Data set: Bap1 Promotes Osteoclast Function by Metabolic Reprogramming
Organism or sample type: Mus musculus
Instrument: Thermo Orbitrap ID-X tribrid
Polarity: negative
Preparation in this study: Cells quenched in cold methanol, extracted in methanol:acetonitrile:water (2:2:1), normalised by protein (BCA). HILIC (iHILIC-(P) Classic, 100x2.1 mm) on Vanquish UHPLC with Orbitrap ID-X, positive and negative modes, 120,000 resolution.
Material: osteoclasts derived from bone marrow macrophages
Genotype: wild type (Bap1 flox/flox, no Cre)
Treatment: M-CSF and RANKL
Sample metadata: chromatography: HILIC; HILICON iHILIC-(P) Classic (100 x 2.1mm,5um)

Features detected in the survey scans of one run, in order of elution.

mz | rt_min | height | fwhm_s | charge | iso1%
437.291 | 1.07 | 3.1e4 | 5 | - | -
394.198 | 1.07 | 3.1e4 | 8 | - | -
215.140 | 1.07 | 3.0e4 | 7 | - | -
215.093 | 1.07 | 2.7e4 | 20 | - | -
247.112 | 1.07 | 2.4e4 | 7 | - | -
380.230 | 1.07 | 2.4e4 | 7 | - | -
498.293 | 1.07 | 2.3e4 | 17 | - | -
229.135 | 1.07 | 2.2e4 | 8 | - | -
211.134 | 1.07 | 2.2e4 | 10 | - | -
527.321 | 1.07 | 2.1e4 | 10 | - | -
301.190 | 1.07 | 2.0e4 | 7 | - | -
171.066 | 1.07 | 1.9e4 | 25 | - | -
239.060 | 1.07 | 1.9e4 | 8 | - | -
148.040 | 1.07 | 1.8e4 | 22 | - | -
408.211 | 1.07 | 1.7e4 | 20 | - | -
383.193 | 1.07 | 1.3e4 | 8 | - | -
207.030 | 1.07 | 1.1e4 | 7 | - | -
442.267 | 1.10 | 4.6e4 | 10 | - | -
520.289 | 1.10 | 4.0e4 | 8 | - | -
185.082 | 1.10 | 3.9e4 | 27 | - | -
484.278 | 1.10 | 3.9e4 | 12 | - | -
518.263 | 1.10 | 3.8e4 | 10 | - | -
74.025 | 1.10 | 3.3e4 | 75 | - | -
312.157 | 1.10 | 2.8e4 | 10 | - | -
123.902 | 1.10 | 2.7e4 | 12 | - | -
133.066 | 1.10 | 1.8e4 | 7 | - | -
866.558 | 1.13 | 4.4e4 | 5 | - | -
265.120 | 1.13 | 4.4e4 | 8 | - | -
293.151 | 1.13 | 3.9e4 | 8 | - | -
413.241 | 1.13 | 3.9e4 | 8 | - | -
555.314 | 1.13 | 3.7e4 | 12 | - | -
243.160 | 1.13 | 3.2e4 | 8 | - | -
279.146 | 1.13 | 2.6e4 | 7 | - | -
163.113 | 1.13 | 2.5e4 | 7 | - | -
197.097 | 1.13 | 2.4e4 | 7 | - | -
229.119 | 1.13 | 2.3e4 | 12 | - | -
227.093 | 1.13 | 2.3e4 | 17 | - | -
233.103 | 1.13 | 2.2e4 | 8 | - | -
506.288 | 1.13 | 2.1e4 | 5 | - | -
806.556 | 1.13 | 2.1e4 | 5 | - | -
840.539 | 1.13 | 2.0e4 | 8 | - | -
377.183 | 1.13 | 1.9e4 | 10 | - | -
357.688 | 1.13 | 1.7e4 | 12 | - | -
478.231 | 1.13 | 1.4e4 | 15 | - | -
173.045 | 1.13 | 1.2e4 | 30 | - | -
350.172 | 1.15 | 4.1e4 | 13 | - | -
792.545 | 1.15 | 3.9e4 | 20 | - | -
842.548 | 1.15 | 3.5e4 | 15 | - | -
366.215 | 1.15 | 3.0e4 | 8 | - | -
165.041 | 1.15 | 2.8e4 | 7 | - | -
193.087 | 1.15 | 2.0e4 | 10 | - | -
178.062 | 1.15 | 1.8e4 | 7 | - | -
171.121 | 1.15 | 1.5e4 | 8 | - | -
200.129 | 1.15 | 1.5e4 | 7 | - | -
115.051 | 1.15 | 1.3e4 | 87 | - | -
511.289 | 1.15 | 1.2e4 | 18 | - | -
99.045 | 1.15 | 1.1e4 | 15 | - | -
513.305 | 1.15 | 9.0e3 | 7 | - | -
159.103 | 1.18 | 3.6e4 | 8 | - | -
440.251 | 1.18 | 3.2e4 | 12 | - | -
408.160 | 1.18 | 2.1e4 | 8 | - | -
821.568 | 1.18 | 1.9e4 | 17 | - | -
545.274 | 1.18 | 1.9e4 | 12 | - | -
74.991 | 1.18 | 1.4e4 | 19 | - | -
116.072 | 1.18 | 1.3e4 | 40 | - | -
135.945 | 1.18 | 1.3e4 | 27 | - | -
130.041 | 1.18 | 1.1e4 | 8 | - | -
147.030 | 1.18 | 1.1e4 | 27 | - | -
504.247 | 1.18 | 1.0e4 | 25 | - | -
589.300 | 1.18 | 9.8e3 | 7 | - | -
77.014 | 1.18 | 9.0e3 | 13 | - | -
110.025 | 1.18 | 9.0e3 | 20 | - | -
139.051 | 1.18 | 8.7e3 | 20 | - | -
171.023 | 1.21 | 4.7e4 | 7 | - | -
230.061 | 1.21 | 4.4e4 | 7 | - | -
389.184 | 1.21 | 4.2e4 | 15 | - | -
444.247 | 1.21 | 4.2e4 | 17 | - | -
498.263 | 1.21 | 4.0e4 | 7 | - | -
128.035 | 1.21 | 4.0e4 | 65 | - | -
399.225 | 1.21 | 3.9e4 | 12 | - | -
395.230 | 1.21 | 3.9e4 | 8 | - | -
462.299 | 1.21 | 3.5e4 | 8 | - | -
464.315 | 1.21 | 3.5e4 | 8 | - | -
502.295 | 1.21 | 3.1e4 | 7 | - | -
215.104 | 1.21 | 2.8e4 | 8 | - | -
151.040 | 1.21 | 2.7e4 | 8 | - | -
131.035 | 1.21 | 2.4e4 | 7 | - | -
476.278 | 1.21 | 2.4e4 | 7 | - | -
763.560 | 1.21 | 2.2e4 | 8 | - | -
237.125 | 1.21 | 2.2e4 | 42 | - | -
466.267 | 1.21 | 2.2e4 | 10 | - | -
136.040 | 1.21 | 2.2e4 | 17 | - | -
189.077 | 1.21 | 2.1e4 | 17 | - | -
157.051 | 1.21 | 2.1e4 | 15 | - | -
194.013 | 1.21 | 2.0e4 | 12 | - | -
474.257 | 1.21 | 1.8e4 | 13 | - | -
541.299 | 1.21 | 1.8e4 | 12 | - | -
99.009 | 1.21 | 1.7e4 | 7 | - | -
82.030 | 1.21 | 1.5e4 | 15 | - | -
161.082 | 1.21 | 1.5e4 | 17 | - | -
286.141 | 1.21 | 1.4e4 | 17 | - | -
529.300 | 1.21 | 1.4e4 | 13 | - | -
425.241 | 1.21 | 1.4e4 | 8 | - | -
332.183 | 1.21 | 1.3e4 | 8 | - | -
251.150 | 1.21 | 1.2e4 | 8 | - | -
125.036 | 1.21 | 1.2e4 | 12 | - | -
176.072 | 1.21 | 1.2e4 | 19 | - | -
124.040 | 1.21 | 1.1e4 | 29 | - | -
247.119 | 1.21 | 1.1e4 | 7 | - | -
116.025 | 1.21 | 1.0e4 | 10 | - | -
527.284 | 1.21 | 9.4e3 | 22 | - | -
845.567 | 1.21 | 8.9e3 | 10 | - | -
111.045 | 1.21 | 8.6e3 | 17 | - | -
154.087 | 1.21 | 8.2e3 | 24 | - | -
318.148 | 1.24 | 4.2e4 | 17 | - | -
109.041 | 1.24 | 4.1e4 | 8 | - | -
199.979 | 1.24 | 3.9e4 | 7 | - | -
180.034 | 1.24 | 3.6e4 | 7 | - | -
159.085 | 1.24 | 2.8e4 | 15 | - | -
143.035 | 1.24 | 2.5e4 | 15 | - | -
632.321 | 1.24 | 2.5e4 | 7 | - | -
68.014 | 1.24 | 2.4e4 | 20 | - | -
499.289 | 1.24 | 2.1e4 | 13 | - | -
336.157 | 1.24 | 2.0e4 | 12 | - | -
298.141 | 1.24 | 1.8e4 | 8 | - | -
227.104 | 1.24 | 1.7e4 | 8 | - | -
387.188 | 1.24 | 1.7e4 | 12 | - | -
114.056 | 1.24 | 1.5e4 | 37 | - | -
118.041 | 1.24 | 1.3e4 | 20 | - | -
486.257 | 1.24 | 1.3e4 | 17 | - | -
85.004 | 1.24 | 1.2e4 | 7 | - | -
123.056 | 1.24 | 9.1e3 | 18 | - | -
239.140 | 1.24 | 8.7e3 | 24 | - | -
348.156 | 1.27 | 4.3e4 | 14 | - | -
316.151 | 1.27 | 4.2e4 | 10 | - | -
69.009 | 1.27 | 3.7e4 | 8 | - | -
169.062 | 1.27 | 3.5e4 | 7 | - | -
445.213 | 1.27 | 3.4e4 | 12 | - | -
421.209 | 1.27 | 3.1e4 | 22 | - | -
133.992 | 1.27 | 3.1e4 | 7 | - | -
279.135 | 1.27 | 3.0e4 | 10 | - | -
106.041 | 1.27 | 2.5e4 | 14 | - | -
120.057 | 1.27 | 2.2e4 | 12 | - | -
146.908 | 1.27 | 2.0e4 | 8 | - | -
245.114 | 1.27 | 1.8e4 | 8 | - | -
304.134 | 1.27 | 1.6e4 | 15 | - | -
127.051 | 1.27 | 1.4e4 | 17 | - | -
419.196 | 1.27 | 1.4e4 | 15 | - | -
485.273 | 1.27 | 1.3e4 | 17 | - | -
451.220 | 1.27 | 1.2e4 | 22 | - | -
339.143 | 1.27 | 1.1e4 | 7 | - | -
620.341 | 1.27 | 9.9e3 | 12 | - | -
122.036 | 1.27 | 7.1e3 | 10 | - | -
380.183 | 1.29 | 4.4e4 | 10 | - | -
381.214 | 1.29 | 4.2e4 | 9 | - | -
456.247 | 1.29 | 4.0e4 | 15 | 1 | 18
346.162 | 1.29 | 3.6e4 | 7 | - | -
144.045 | 1.29 | 2.6e4 | 5 | - | -
237.134 | 1.29 | 2.2e4 | 7 | - | -
630.342 | 1.29 | 2.2e4 | 7 | - | -
229.145 | 1.29 | 2.1e4 | 13 | - | -
582.376 | 1.29 | 1.9e4 | 5 | - | -
460.328 | 1.29 | 1.6e4 | 9 | - | -
565.363 | 1.29 | 1.5e4 | 7 | - | -
399.189 | 1.29 | 1.4e4 | 9 | - | -
277.123 | 1.29 | 1.3e4 | 7 | - | -
346.144 | 1.29 | 1.3e4 | 8 | - | -
409.155 | 1.29 | 1.2e4 | 7 | - | -
161.045 | 1.29 | 1.2e4 | 15 | - | -
445.250 | 1.29 | 8.0e3 | 10 | - | -
462.201 | 1.29 | 6.2e3 | 15 | - | -
183.103 | 1.29 | 5.6e3 | 7 | - | -
444.210 | 1.32 | 4.5e4 | 9 | - | -
407.205 | 1.32 | 4.4e4 | 9 | - | -
137.036 | 1.32 | 3.5e4 | 9 | - | -
489.716 | 1.32 | 2.9e4 | 9 | 2 | 50
357.178 | 1.32 | 2.9e4 | 24 | - | -
570.340 | 1.32 | 2.8e4 | 7 | - | -
343.162 | 1.32 | 2.7e4 | 12 | - | -
328.151 | 1.32 | 2.6e4 | 9 | - | -
415.220 | 1.32 | 2.5e4 | 15 | - | -
86.025 | 1.32 | 2.5e4 | 15 | - | -
226.552 | 1.32 | 2.4e4 | 9 | - | -
568.362 | 1.32 | 2.4e4 | 10 | - | -
100.023 | 1.32 | 2.2e4 | 9 | - | -
97.041 | 1.32 | 2.1e4 | 15 | - | -
369.178 | 1.32 | 1.8e4 | 10 | - | -
438.236 | 1.32 | 1.5e4 | 17 | - | -
437.204 | 1.32 | 1.5e4 | 15 | - | -
96.970 | 1.32 | 1.4e4 | 40 | - | -
158.046 | 1.32 | 1.3e4 | 10 | - | -
145.087 | 1.32 | 1.3e4 | 10 | - | -
374.175 | 1.32 | 1.3e4 | 12 | - | -
557.292 | 1.32 | 1.2e4 | 10 | - | -
93.046 | 1.32 | 1.0e4 | 12 | - | -
302.636 | 1.32 | 9.3e3 | 14 | - | -
157.062 | 1.35 | 4.7e4 | 9 | - | -
98.025 | 1.35 | 4.4e4 | 29 | - | -
409.236 | 1.35 | 3.8e4 | 7 | - | -
193.108 | 1.35 | 3.5e4 | 7 | - | -
